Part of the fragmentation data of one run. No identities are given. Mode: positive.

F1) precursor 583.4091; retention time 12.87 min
(109.102,0.225) (111.118,0.066) (135.122,0.070) (175.116,0.102) (227.151,0.066) (253.161,0.083) (269.188,0.102) (283.203,0.214) (284.207,0.070) (441.268,0.079) (455.310,0.086) (456.292,0.098) (509.336,0.206) (510.332,0.083) (565.404,1.000) (566.407,0.344) (567.407,0.111) (583.406,0.415)

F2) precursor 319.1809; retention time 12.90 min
(91.051,0.065) (108.089,0.073) (131.077,0.056) (149.097,0.068) (161.094,0.090) (187.117,0.075) (189.089,0.079) (189.120,0.056) (191.071,0.072) (193.101,0.078) (201.119,0.115) (233.113,0.057) (245.118,0.073) (257.186,0.065) (283.170,0.068) (301.176,1.000) (302.177,0.165) (302.212,0.130)

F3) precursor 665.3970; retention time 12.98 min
(111.117,0.058) (175.143,0.047) (191.069,0.353) (203.067,0.147) (205.085,0.501) (206.089,0.115) (215.141,0.056) (219.104,0.177) (231.099,0.075) (245.124,0.061) (259.133,0.544) (260.137,0.108) (298.204,0.047) (313.180,0.063) (315.196,1.000) (316.200,0.296) (317.214,0.059) (593.361,0.053)

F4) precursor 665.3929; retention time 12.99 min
(177.050,0.050) (191.071,0.447) (192.072,0.076) (203.071,0.108) (205.088,0.708) (206.087,0.078) (215.142,0.168) (219.100,0.319) (220.107,0.083) (231.100,0.115) (245.121,0.066) (259.133,0.801) (260.133,0.132) (261.151,0.055) (315.195,1.000) (316.199,0.234) (316.251,0.073) (317.202,0.051)

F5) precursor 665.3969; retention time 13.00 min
(191.069,0.400) (192.072,0.053) (203.071,0.142) (205.087,0.498) (206.085,0.070) (215.145,0.096) (217.078,0.058) (219.100,0.254) (231.099,0.079) (233.133,0.053) (245.117,0.078) (247.131,0.062) (259.133,0.758) (260.137,0.209) (271.202,0.067) (273.146,0.059) (315.196,1.000) (316.220,0.108)

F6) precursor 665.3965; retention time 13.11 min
(191.071,0.348) (192.074,0.065) (203.070,0.117) (205.086,0.591) (206.090,0.070) (215.143,0.086) (217.086,0.036) (219.101,0.185) (231.102,0.067) (245.117,0.097) (259.133,0.860) (260.136,0.161) (271.205,0.052) (297.187,0.110) (315.195,1.000) (316.200,0.235) (593.358,0.073) (611.366,0.060)

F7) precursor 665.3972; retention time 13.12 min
(191.071,0.314) (192.073,0.035) (203.070,0.116) (205.086,0.559) (206.090,0.062) (215.144,0.066) (217.085,0.039) (219.102,0.183) (231.103,0.056) (245.117,0.084) (259.133,0.832) (260.137,0.136) (271.208,0.039) (297.185,0.101) (315.195,1.000) (316.199,0.202) (593.364,0.049) (611.373,0.055)

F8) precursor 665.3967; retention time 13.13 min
(191.071,0.332) (192.073,0.039) (203.070,0.115) (205.086,0.551) (206.089,0.072) (215.143,0.073) (217.086,0.033) (219.101,0.188) (231.101,0.057) (245.117,0.075) (259.132,0.806) (260.136,0.154) (271.204,0.047) (297.185,0.091) (315.195,1.000) (316.198,0.224) (593.362,0.060) (611.375,0.052)

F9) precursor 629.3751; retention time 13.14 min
(189.092,0.076) (191.070,0.246) (203.073,0.145) (205.084,0.577) (215.140,0.115) (219.105,0.136) (243.134,0.119) (245.119,0.216) (259.132,1.000) (260.135,0.229) (297.182,0.458) (315.195,0.508) (316.198,0.189) (537.293,0.076) (593.360,0.489) (594.370,0.249) (611.374,0.373) (612.374,0.140)

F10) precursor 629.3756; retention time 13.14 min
(191.069,0.334) (203.071,0.113) (205.086,0.581) (206.088,0.083) (215.146,0.101) (219.105,0.092) (241.119,0.069) (245.115,0.197) (259.133,1.000) (260.138,0.115) (297.185,0.356) (315.193,0.645) (316.198,0.133) (593.359,0.496) (594.370,0.167) (611.367,0.279) (611.461,0.068) (612.378,0.165)

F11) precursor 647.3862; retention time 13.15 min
(191.069,0.201) (203.072,0.074) (205.085,0.436) (215.141,0.076) (219.101,0.124) (231.101,0.060) (245.116,0.095) (259.133,0.717) (260.136,0.112) (297.185,0.237) (298.186,0.065) (315.196,1.000) (316.199,0.252) (593.365,0.191) (594.361,0.100) (611.373,0.196) (612.378,0.110) (629.377,0.075)

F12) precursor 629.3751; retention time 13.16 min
(109.101,0.096) (191.070,0.250) (203.073,0.122) (205.085,0.599) (215.141,0.085) (219.103,0.097) (245.118,0.152) (259.134,1.000) (260.136,0.220) (297.184,0.392) (315.196,0.526) (316.199,0.157) (555.310,0.086) (593.366,0.448) (594.368,0.230) (611.374,0.252) (612.375,0.119) (629.379,0.174)

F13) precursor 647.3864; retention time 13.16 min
(191.070,0.237) (203.073,0.077) (205.087,0.435) (215.143,0.066) (219.102,0.127) (231.103,0.068) (245.115,0.069) (259.132,0.631) (260.137,0.157) (297.185,0.238) (298.186,0.058) (315.195,1.000) (316.201,0.244) (593.360,0.209) (594.365,0.068) (611.370,0.175) (612.380,0.103) (629.382,0.125)

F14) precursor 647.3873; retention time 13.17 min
(191.070,0.182) (203.069,0.075) (205.086,0.382) (215.142,0.074) (219.100,0.119) (245.119,0.095) (259.132,0.752) (260.140,0.126) (297.185,0.222) (298.187,0.059) (315.196,1.000) (316.199,0.248) (593.362,0.173) (594.370,0.073) (611.375,0.216) (612.377,0.102) (629.379,0.082) (630.384,0.054)

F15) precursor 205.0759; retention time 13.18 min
(91.054,0.556) (105.070,0.454) (107.049,0.707) (115.052,0.248) (116.064,0.214) (121.065,0.192) (128.062,0.355) (129.068,0.228) (131.048,0.262) (131.084,0.355) (132.058,0.382) (133.063,0.531) (144.055,0.251) (145.067,0.271) (146.072,0.668) (159.080,0.431) (161.096,0.485) (187.075,1.000)

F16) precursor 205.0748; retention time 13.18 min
(91.055,0.661) (105.070,0.654) (107.049,0.620) (116.063,0.188) (121.066,0.146) (128.062,0.371) (131.048,0.177) (131.085,0.359) (132.056,0.416) (133.065,0.472) (133.093,0.219) (141.066,0.163) (143.083,0.228) (144.057,0.261) (146.072,0.545) (159.079,0.422) (161.095,0.616) (187.074,1.000)

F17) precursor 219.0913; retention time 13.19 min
(103.058,0.069) (105.069,0.616) (107.049,0.112) (115.050,0.091) (128.067,0.097) (133.064,1.000) (134.070,0.080) (145.063,0.086) (146.071,0.088) (147.077,0.153) (151.050,0.122) (158.073,0.078) (159.047,0.293) (160.089,0.074) (172.047,0.070) (173.093,0.073) (177.054,0.210) (201.093,0.176)

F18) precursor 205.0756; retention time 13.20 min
(91.054,0.903) (105.068,0.471) (107.048,0.824) (115.057,0.241) (116.063,0.255) (128.062,0.570) (129.069,0.251) (131.046,0.267) (131.085,0.485) (132.057,0.509) (133.065,0.655) (141.067,0.240) (144.059,0.433) (145.063,0.507) (146.074,0.645) (159.080,0.423) (161.095,0.464) (187.074,1.000)

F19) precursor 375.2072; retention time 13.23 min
(67.054,0.213) (83.048,0.443) (95.049,1.000) (95.084,0.096) (113.094,0.088) (119.089,0.240) (133.102,0.164) (135.077,0.091) (174.135,0.090) (177.127,0.156) (191.143,0.265) (201.126,0.471) (202.130,0.090) (233.142,0.104) (269.197,0.091) (297.190,0.110) (315.197,0.257) (316.199,0.141)

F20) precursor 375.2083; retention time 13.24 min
(67.053,0.239) (83.050,0.439) (95.049,1.000) (95.083,0.084) (113.095,0.094) (119.051,0.083) (133.103,0.205) (177.118,0.099) (191.144,0.150) (201.127,0.723) (202.150,0.087) (203.142,0.088) (213.126,0.131) (241.199,0.080) (287.198,0.080) (315.196,0.257) (316.207,0.079) (333.204,0.081)

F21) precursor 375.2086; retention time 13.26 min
(67.057,0.119) (83.049,0.572) (95.049,1.000) (113.095,0.169) (119.085,0.136) (121.097,0.089) (123.113,0.076) (173.129,0.120) (175.145,0.184) (191.142,0.292) (192.148,0.096) (201.124,0.518) (202.132,0.157) (212.141,0.078) (231.139,0.118) (297.184,0.128) (315.195,0.246) (316.190,0.081)

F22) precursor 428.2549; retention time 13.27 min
(95.049,0.729) (95.082,0.173) (113.097,0.401) (133.102,0.210) (175.150,0.239) (191.142,0.638) (201.126,1.000) (202.124,0.180) (219.137,0.440) (231.136,0.186) (237.150,0.273) (255.161,0.231) (269.188,0.176) (297.172,0.538) (298.175,0.249) (315.192,0.482) (333.212,0.276) (375.215,0.445)

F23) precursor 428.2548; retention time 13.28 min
(95.049,0.928) (95.085,0.234) (113.097,0.756) (119.087,0.353) (175.149,0.325) (191.142,0.813) (201.127,1.000) (203.147,0.201) (219.135,0.688) (231.135,0.296) (237.150,0.461) (269.188,0.251) (297.177,0.772) (298.182,0.207) (315.197,0.574) (333.205,0.255) (375.218,0.563) (376.218,0.202)

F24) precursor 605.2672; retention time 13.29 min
(191.067,0.075) (205.090,0.125) (206.086,0.051) (215.141,0.046) (217.098,0.048) (245.102,0.033) (259.143,0.119) (260.134,0.050) (273.149,0.102) (274.156,0.032) (315.198,0.092) (475.140,0.053) (551.318,0.056) (569.320,0.189) (570.330,0.073) (587.259,0.035) (587.331,0.081) (605.272,1.000)

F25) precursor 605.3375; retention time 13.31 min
(187.079,0.156) (191.071,0.448) (203.074,0.210) (205.086,0.779) (217.085,0.123) (219.099,0.207) (245.129,0.161) (259.131,0.793) (273.144,0.619) (315.195,0.942) (551.327,0.359) (552.327,0.155) (568.305,0.128) (569.326,1.000) (570.325,0.542) (570.411,0.182) (587.328,0.416) (588.351,0.209)

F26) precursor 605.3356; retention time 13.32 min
(191.069,0.302) (205.085,0.752) (219.101,0.145) (231.101,0.131) (259.133,0.623) (271.202,0.149) (273.151,0.496) (274.149,0.165) (297.182,0.125) (315.194,0.471) (316.198,0.162) (551.319,0.241) (552.323,0.108) (569.325,1.000) (570.330,0.337) (587.336,0.385) (588.352,0.139) (588.392,0.164)

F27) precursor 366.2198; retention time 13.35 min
(69.070,0.184) (145.062,0.200) (147.083,0.220) (159.080,0.342) (161.095,0.336) (173.096,0.184) (191.070,0.871) (203.069,0.460) (205.086,1.000) (206.087,0.113) (215.146,0.163) (217.088,0.159) (219.101,0.210) (231.099,0.337) (241.120,0.123) (245.114,0.105) (247.129,0.131) (259.132,0.262)

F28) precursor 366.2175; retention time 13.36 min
(69.070,0.142) (147.079,0.156) (159.080,0.357) (161.097,0.188) (173.092,0.208) (187.080,0.200) (191.072,0.744) (192.070,0.117) (203.069,0.341) (205.085,1.000) (206.090,0.202) (215.140,0.241) (217.089,0.249) (219.098,0.266) (231.105,0.248) (245.117,0.287) (247.133,0.177) (259.131,0.240)

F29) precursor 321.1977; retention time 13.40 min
(69.069,0.348) (147.087,0.058) (153.053,0.053) (156.136,0.059) (173.054,0.050) (175.078,0.163) (183.105,0.047) (188.079,0.064) (191.061,0.047) (193.086,1.000) (194.086,0.155) (239.186,0.058)

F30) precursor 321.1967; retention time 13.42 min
(69.070,0.396) (70.071,0.035) (111.113,0.053) (131.081,0.036) (145.064,0.052) (147.079,0.091) (153.056,0.037) (175.074,0.254) (191.074,0.058) (193.086,1.000) (194.088,0.110) (205.086,0.031) (229.127,0.033)

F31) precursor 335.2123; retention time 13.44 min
(69.068,0.054) (71.083,0.045) (121.062,0.055) (143.084,0.054) (147.079,0.083) (161.096,0.453) (162.101,0.067) (165.050,0.059) (175.110,0.053) (177.057,0.084) (187.074,0.275) (189.092,0.072) (191.069,0.184) (193.084,0.064) (205.086,1.000) (206.090,0.102) (215.146,0.048) (219.102,0.116)

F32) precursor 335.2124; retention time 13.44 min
(121.064,0.037) (133.066,0.069) (147.082,0.053) (149.060,0.037) (161.096,0.368) (162.097,0.067) (165.058,0.036) (175.113,0.044) (177.058,0.051) (187.073,0.200) (188.080,0.042) (189.091,0.035) (191.070,0.183) (193.084,0.045) (205.086,1.000) (206.088,0.102) (219.101,0.089)

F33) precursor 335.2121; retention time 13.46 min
(121.066,0.034) (133.063,0.039) (147.081,0.059) (161.096,0.428) (162.099,0.043) (165.055,0.062) (177.054,0.049) (187.074,0.206) (188.080,0.042) (189.094,0.048) (191.070,0.177) (192.071,0.033) (205.086,1.000) (206.091,0.139) (219.101,0.110)

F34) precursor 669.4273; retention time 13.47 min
(191.070,0.050) (205.085,0.507) (206.090,0.071) (219.100,0.041) (315.192,0.032) (317.211,1.000) (318.214,0.232) (335.221,0.535) (336.225,0.106)

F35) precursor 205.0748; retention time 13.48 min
(91.054,0.915) (105.068,0.708) (107.049,1.000) (116.060,0.335) (121.065,0.288) (128.061,0.416) (131.047,0.262) (131.087,0.421) (132.057,0.638) (133.065,0.846) (143.090,0.222) (144.054,0.277) (145.063,0.415) (146.073,0.841) (159.080,0.600) (161.095,0.836) (172.050,0.223) (187.074,0.931)

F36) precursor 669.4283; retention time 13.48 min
(191.071,0.043) (205.086,0.500) (206.090,0.055) (219.102,0.037) (317.211,1.000) (318.214,0.225) (335.222,0.523) (336.225,0.119)

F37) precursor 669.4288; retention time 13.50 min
(191.070,0.041) (205.086,0.473) (206.089,0.050) (219.102,0.034) (317.211,1.000) (318.214,0.229) (335.221,0.533) (336.224,0.122)

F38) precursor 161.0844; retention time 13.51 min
(77.037,0.201) (79.056,0.112) (91.055,0.393) (105.069,0.545) (107.049,1.000) (108.050,0.097) (115.055,0.154) (119.047,0.085) (121.065,0.206) (128.066,0.229) (131.047,0.438) (132.057,0.798) (133.063,0.452) (133.098,0.099) (144.055,0.160) (145.065,0.426) (146.072,0.516) (159.080,0.105)

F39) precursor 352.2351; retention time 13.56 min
(147.085,0.032) (161.098,0.159) (162.099,0.032) (165.053,0.035) (177.052,0.044) (187.075,0.068) (191.071,0.110) (205.086,1.000) (206.091,0.115) (219.101,0.099) (317.205,0.041)

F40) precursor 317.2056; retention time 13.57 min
(107.049,0.132) (121.065,0.072) (133.065,0.252) (133.099,0.054) (143.085,0.058) (146.072,0.064) (147.080,0.205) (159.079,0.110) (161.096,1.000) (162.098,0.122) (173.061,0.068) (175.112,0.054) (177.054,0.092) (187.076,0.535) (188.078,0.054) (191.070,0.186) (205.086,0.695) (206.089,0.077)

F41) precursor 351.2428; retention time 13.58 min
(161.093,0.169) (177.057,0.033) (187.074,0.108) (191.070,0.169) (205.085,1.000) (206.087,0.128) (219.106,0.098)

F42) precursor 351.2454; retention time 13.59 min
(121.102,0.033) (147.080,0.031) (161.096,0.179) (177.056,0.033) (187.074,0.078) (191.071,0.136) (205.087,1.000) (206.089,0.132) (219.101,0.084) (259.202,0.031) (317.209,0.040)

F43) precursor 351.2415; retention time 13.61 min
(81.068,0.036) (147.111,0.037) (161.095,0.160) (187.075,0.065) (191.073,0.138) (203.067,0.036) (205.086,1.000) (206.092,0.110) (219.103,0.096) (259.128,0.037) (259.209,0.034)

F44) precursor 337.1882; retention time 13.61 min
(121.068,0.057) (133.062,0.058) (144.085,0.031) (147.080,0.061) (161.096,0.500) (162.097,0.099) (165.053,0.058) (177.052,0.111) (187.075,0.181) (188.076,0.031) (189.093,0.045) (191.071,0.172) (192.074,0.060) (205.085,1.000) (206.088,0.288) (207.085,0.032) (219.101,0.119) (220.109,0.053)

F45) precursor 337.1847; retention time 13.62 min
(107.046,0.055) (133.062,0.047) (147.080,0.095) (161.097,0.449) (161.147,0.048) (162.098,0.078) (165.055,0.053) (177.056,0.060) (187.076,0.201) (188.076,0.042) (189.096,0.053) (191.070,0.150) (205.085,1.000) (206.088,0.321) (207.063,0.043) (219.101,0.095) (220.104,0.059) (221.078,0.043)

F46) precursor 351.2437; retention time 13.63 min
(79.055,0.041) (91.052,0.046) (93.068,0.045) (95.090,0.064) (107.086,0.066) (133.102,0.063) (145.098,0.062) (147.090,0.037) (147.118,0.041) (161.094,0.158) (175.109,0.052) (187.070,0.102) (191.071,0.142) (203.062,0.044) (205.085,1.000) (206.091,0.155) (219.102,0.120) (259.133,0.066)

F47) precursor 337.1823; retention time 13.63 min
(121.067,0.055) (147.079,0.073) (149.055,0.055) (161.095,0.469) (162.100,0.087) (163.102,0.039) (165.049,0.066) (177.051,0.063) (187.075,0.136) (188.080,0.067) (189.095,0.070) (191.069,0.250) (192.072,0.055) (193.083,0.074) (205.085,1.000) (206.087,0.259) (207.085,0.092) (219.103,0.091)

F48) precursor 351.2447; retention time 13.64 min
(81.068,0.054) (93.069,0.044) (109.098,0.071) (119.086,0.060) (135.115,0.084) (147.081,0.045) (161.096,0.236) (177.057,0.043) (187.077,0.048) (189.086,0.039) (191.070,0.156) (205.085,1.000) (206.089,0.152) (215.142,0.050) (219.105,0.086) (259.128,0.102) (259.200,0.051) (319.184,0.055)

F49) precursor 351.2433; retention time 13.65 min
(81.069,0.060) (93.067,0.047) (105.070,0.070) (119.081,0.047) (133.104,0.066) (135.118,0.071) (147.077,0.076) (149.130,0.071) (159.076,0.057) (161.098,0.122) (187.077,0.093) (191.068,0.168) (203.072,0.063) (205.086,1.000) (206.088,0.095) (219.101,0.125) (259.130,0.073) (259.208,0.105)

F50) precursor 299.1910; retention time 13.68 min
(81.069,0.052) (109.102,0.065) (121.082,0.034) (147.078,0.110) (148.086,0.034) (159.078,0.124) (161.096,0.130) (173.096,0.103) (175.116,0.081) (187.074,0.035) (187.114,0.039) (189.127,1.000) (190.131,0.146) (201.125,0.278) (202.124,0.041) (225.136,0.039) (243.139,0.093)

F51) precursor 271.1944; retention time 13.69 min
(81.070,0.050) (107.101,0.056) (121.071,0.111) (145.068,0.060) (146.071,0.111) (147.079,0.226) (159.082,0.194) (160.126,0.050) (161.096,0.106) (173.100,0.141) (174.122,0.051) (187.102,0.061) (189.126,1.000) (190.132,0.116) (201.127,0.452) (202.145,0.085) (215.142,0.056)

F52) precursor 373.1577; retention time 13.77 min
(69.035,0.074) (93.068,0.050) (205.085,0.070) (217.087,0.055) (225.082,0.071) (227.071,0.064) (233.082,0.063) (245.082,1.000) (246.084,0.176) (247.101,0.083) (259.093,0.121) (266.124,0.066) (267.137,0.052) (297.150,0.054) (313.146,0.165) (313.177,0.223) (314.139,0.066) (323.124,0.057)

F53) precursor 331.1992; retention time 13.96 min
(69.069,0.185) (81.069,0.098) (109.099,0.103) (189.056,0.126) (201.055,0.213) (203.071,1.000) (215.099,0.097) (215.136,0.111) (221.081,0.413) (222.081,0.167) (229.119,0.180) (231.139,0.388) (243.109,0.187) (257.119,0.864) (258.118,0.180) (275.124,0.208) (313.182,0.242) (315.197,0.119)

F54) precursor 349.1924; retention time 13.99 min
(69.070,0.118) (189.055,0.307) (201.057,0.204) (203.071,1.000) (204.072,0.235) (205.081,0.132) (215.067,0.138) (217.088,0.264) (219.059,0.155) (221.080,0.555) (229.093,0.130) (231.131,0.110) (235.098,0.137) (243.102,0.184) (257.120,0.185) (271.208,0.121) (313.176,0.240) (331.191,0.155)

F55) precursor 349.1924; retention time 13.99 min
(69.069,0.190) (189.054,0.252) (201.056,0.185) (203.070,1.000) (204.074,0.123) (205.087,0.149) (207.063,0.111) (215.075,0.094) (217.084,0.186) (219.063,0.087) (221.080,0.709) (222.087,0.123) (229.090,0.150) (235.097,0.118) (243.102,0.080) (247.097,0.099) (257.115,0.134) (313.178,0.121)

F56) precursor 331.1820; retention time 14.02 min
(69.072,0.120) (109.101,0.126) (163.040,0.123) (189.058,0.250) (201.053,0.205) (203.073,1.000) (204.072,0.124) (205.083,0.125) (215.106,0.150) (221.081,0.512) (229.090,0.144) (229.125,0.128) (231.136,0.444) (243.099,0.173) (257.118,0.834) (258.119,0.187) (275.131,0.178) (313.183,0.227)

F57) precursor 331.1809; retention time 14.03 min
(69.070,0.129) (109.102,0.082) (159.081,0.078) (175.076,0.088) (189.054,0.184) (201.056,0.126) (203.070,0.831) (204.072,0.114) (215.069,0.085) (221.081,0.464) (229.087,0.134) (229.120,0.160) (231.136,0.459) (243.101,0.113) (257.118,1.000) (258.120,0.209) (275.133,0.087) (313.181,0.189)

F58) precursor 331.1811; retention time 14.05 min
(69.070,0.098) (109.099,0.084) (163.037,0.109) (189.054,0.188) (201.054,0.155) (203.070,0.809) (204.071,0.107) (207.065,0.086) (221.081,0.455) (229.085,0.113) (229.118,0.104) (231.137,0.526) (232.139,0.085) (243.102,0.114) (257.116,1.000) (258.121,0.156) (275.126,0.095) (313.180,0.221)

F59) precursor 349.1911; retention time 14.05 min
(69.069,0.159) (189.054,0.369) (201.058,0.181) (203.070,1.000) (204.075,0.129) (207.066,0.173) (215.073,0.113) (217.085,0.201) (219.068,0.075) (221.081,0.574) (222.084,0.077) (229.085,0.154) (231.099,0.090) (235.099,0.097) (243.104,0.116) (257.117,0.124) (313.177,0.128) (331.193,0.088)

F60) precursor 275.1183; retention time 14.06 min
(119.085,0.035) (121.072,0.032) (129.076,0.042) (168.093,0.033) (173.056,0.035) (183.114,0.053) (187.077,0.092) (187.114,0.047) (189.095,0.099) (201.063,0.060) (215.063,0.037) (229.121,0.148) (239.109,0.048) (257.117,1.000) (258.120,0.186) (259.147,0.040)

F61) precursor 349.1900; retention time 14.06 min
(69.071,0.110) (163.040,0.075) (189.056,0.265) (201.055,0.123) (203.070,1.000) (204.073,0.162) (205.081,0.088) (207.062,0.179) (217.084,0.169) (219.064,0.112) (221.080,0.615) (229.089,0.146) (231.133,0.081) (235.097,0.088) (243.105,0.162) (257.119,0.111) (313.181,0.167) (331.189,0.125)

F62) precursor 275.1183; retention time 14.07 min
(117.070,0.031) (159.077,0.034) (173.061,0.045) (175.070,0.031) (183.113,0.032) (187.044,0.031) (187.075,0.075) (193.161,0.038) (201.053,0.084) (211.115,0.061) (213.052,0.031) (215.067,0.052) (215.107,0.046) (229.115,0.152) (239.118,0.039) (257.116,1.000) (258.118,0.225)

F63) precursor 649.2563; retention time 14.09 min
(284.105,0.132) (301.096,0.135) (313.175,0.100) (440.113,0.096) (501.106,0.243) (502.125,0.126) (519.102,0.091) (613.240,0.363) (614.250,0.104) (631.253,1.000) (632.263,0.396) (633.281,0.165)

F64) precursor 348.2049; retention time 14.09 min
(109.102,0.096) (159.078,0.095) (175.075,0.197) (175.108,0.125) (187.112,0.326) (189.054,0.190) (189.087,0.158) (201.056,0.115) (203.076,0.415) (203.106,1.000) (204.107,0.204) (207.064,0.146) (215.108,0.145) (217.085,0.109) (221.080,0.184) (257.189,0.119) (313.180,0.146) (331.184,0.107)

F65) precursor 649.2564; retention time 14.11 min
(121.025,0.022) (501.111,0.061) (502.116,0.015) (537.266,0.016) (595.256,0.016) (613.279,0.040) (614.228,0.021) (631.251,0.306) (631.494,0.017) (632.268,0.107) (633.255,0.028) (633.379,0.017) (649.264,1.000)

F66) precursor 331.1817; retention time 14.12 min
(133.064,0.148) (159.080,0.260) (161.060,0.158) (161.097,0.198) (175.076,0.231) (175.112,0.238) (187.111,0.516) (189.089,0.280) (201.125,0.161) (203.071,0.542) (203.106,1.000) (204.110,0.138) (215.109,0.224) (221.081,0.328) (231.137,0.281) (257.118,0.705) (258.121,0.139) (313.180,0.425)

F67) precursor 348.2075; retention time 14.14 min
(109.101,0.068) (133.067,0.035) (145.064,0.033) (159.079,0.075) (161.059,0.045) (161.095,0.062) (175.075,0.118) (175.109,0.092) (187.111,0.299) (188.116,0.053) (189.091,0.117) (201.129,0.065) (203.107,1.000) (204.112,0.134) (215.108,0.114) (257.188,0.061) (313.181,0.057) (331.191,0.036)

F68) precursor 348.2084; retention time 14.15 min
(109.100,0.048) (147.081,0.049) (159.081,0.073) (161.061,0.055) (161.094,0.056) (173.096,0.039) (175.075,0.137) (175.111,0.122) (187.074,0.047) (187.111,0.285) (188.113,0.047) (189.092,0.096) (201.126,0.078) (203.108,1.000) (204.111,0.130) (215.109,0.132) (257.189,0.081) (313.181,0.059)

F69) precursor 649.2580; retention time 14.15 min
(121.026,0.012) (301.065,0.020) (303.197,0.016) (413.694,0.012) (487.098,0.014) (501.115,0.056) (502.124,0.014) (502.242,0.011) (519.122,0.015) (597.195,0.010) (613.251,0.035) (614.234,0.030) (631.248,0.341) (632.261,0.115) (633.269,0.020) (649.263,1.000)

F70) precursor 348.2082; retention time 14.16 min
(109.101,0.047) (147.081,0.032) (159.081,0.067) (161.059,0.053) (161.096,0.079) (175.075,0.106) (175.110,0.079) (187.074,0.048) (187.112,0.225) (189.089,0.133) (201.127,0.080) (203.107,1.000) (204.109,0.142) (215.105,0.134) (229.120,0.043) (257.186,0.083) (313.178,0.057) (331.193,0.037)

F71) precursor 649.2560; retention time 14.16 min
(215.152,0.013) (443.650,0.017) (459.335,0.015) (487.175,0.015) (501.116,0.070) (502.142,0.017) (519.160,0.016) (613.249,0.057) (614.238,0.019) (629.282,0.018) (631.254,0.366) (631.505,0.014) (632.256,0.139) (633.257,0.022) (649.264,1.000)

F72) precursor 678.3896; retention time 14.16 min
(203.105,0.046) (313.178,0.954) (314.184,0.195) (331.191,1.000) (332.197,0.202) (332.255,0.058) (348.215,0.311) (349.220,0.082)

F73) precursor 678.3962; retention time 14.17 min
(203.107,0.054) (313.180,0.910) (314.181,0.215) (331.191,1.000) (332.191,0.260) (333.195,0.040) (348.216,0.396) (349.218,0.105)

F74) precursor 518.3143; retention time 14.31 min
(86.097,0.073) (104.107,0.748) (184.073,1.000) (185.077,0.066) (258.113,0.050) (500.305,0.036) (518.321,0.428)

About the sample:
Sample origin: Eremophila denticulata
Instrument: micrOTOF-Q II
Material: leaf extract
Setting: southwestern temperate
Phylogenetic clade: h14
Title: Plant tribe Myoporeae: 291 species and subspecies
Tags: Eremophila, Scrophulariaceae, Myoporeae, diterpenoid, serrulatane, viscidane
